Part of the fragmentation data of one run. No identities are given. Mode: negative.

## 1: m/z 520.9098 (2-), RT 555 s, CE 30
[
[112.985, 100]
[248.960, 61]
[180.973, 37]
[316.948, 8]
[173.490, 6]
]

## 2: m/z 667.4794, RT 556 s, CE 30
[
[409.232, 100]
[108.034, 82]
[426.898, 76]
[576.389, 76]
[532.982, 73]
[92.085, 72]
[183.077, 69]
[411.886, 68]
[161.939, 66]
]

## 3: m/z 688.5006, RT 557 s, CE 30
[
[539.845, 100]
[405.798, 100]
[182.915, 98]
[110.866, 87]
[76.045, 84]
[130.892, 84]
[80.032, 78]
]

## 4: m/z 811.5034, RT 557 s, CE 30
[
[100.933, 100]
[158.975, 38]
[148.836, 20]
[148.847, 10]
[685.516, 10]
[302.353, 6]
[99.888, 5]
[614.851, 5]
[101.933, 5]
]

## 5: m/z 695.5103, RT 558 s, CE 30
[
[281.248, 100]
[279.232, 63]
[630.399, 35]
[107.090, 31]
[407.100, 31]
[437.091, 30]
[81.906, 30]
[362.995, 28]
]

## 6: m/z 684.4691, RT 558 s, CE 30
[
[225.186, 100]
[575.498, 65]
[508.065, 65]
[251.914, 64]
[312.781, 63]
[314.130, 58]
[528.774, 57]
[245.264, 54]
[134.837, 53]
[78.039, 46]
]

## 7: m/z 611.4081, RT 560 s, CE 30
[
[327.216, 100]
[279.233, 90]
[295.227, 81]
[215.799, 60]
[283.174, 56]
[123.946, 52]
[80.892, 49]
[208.074, 49]
[131.884, 45]
]

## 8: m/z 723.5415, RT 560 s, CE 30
[
[441.285, 100]
[459.296, 82]
[148.831, 37]
[148.838, 18]
[723.543, 18]
[297.244, 16]
[148.843, 15]
[148.825, 14]
[148.849, 13]
[148.819, 12]
[148.855, 10]
[148.861, 9]
[281.249, 9]
[298.713, 8]
[400.364, 8]
[116.105, 8]
[148.813, 8]
[395.794, 8]
[458.361, 7]
[100.866, 6]
]

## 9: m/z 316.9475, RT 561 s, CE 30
[
[112.985, 100]
]

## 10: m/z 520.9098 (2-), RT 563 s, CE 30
[
[112.985, 100]
[248.960, 58]
[180.973, 39]
[316.948, 7]
[173.491, 6]
]

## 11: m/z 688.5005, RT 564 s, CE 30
[
[145.061, 100]
[127.051, 96]
[100.898, 91]
[425.208, 86]
[496.242, 83]
[259.712, 78]
]

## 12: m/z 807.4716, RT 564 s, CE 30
[
[100.933, 100]
[148.835, 34]
[158.976, 26]
[148.846, 14]
[148.816, 13]
[148.822, 13]
[148.841, 13]
[148.828, 12]
[148.852, 10]
[511.336, 9]
[97.985, 8]
[121.049, 7]
[244.251, 7]
[171.999, 7]
[163.061, 6]
[171.982, 6]
[507.433, 6]
[221.801, 6]
]

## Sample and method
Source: Helicoverpa armigera
Instrument: Thermo Fusion Tribrid Orbitrap
Preparation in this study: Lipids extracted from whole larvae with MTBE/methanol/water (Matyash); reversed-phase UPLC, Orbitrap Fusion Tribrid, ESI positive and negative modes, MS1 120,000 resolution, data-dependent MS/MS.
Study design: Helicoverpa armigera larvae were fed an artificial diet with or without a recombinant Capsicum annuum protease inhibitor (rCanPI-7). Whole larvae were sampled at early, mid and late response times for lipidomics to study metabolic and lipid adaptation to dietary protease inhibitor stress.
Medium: artificial diet
Material: whole larvae
Method: negative mode
Time: early response (0.5-6 h)
Treatment: artificial diet (control)
Title: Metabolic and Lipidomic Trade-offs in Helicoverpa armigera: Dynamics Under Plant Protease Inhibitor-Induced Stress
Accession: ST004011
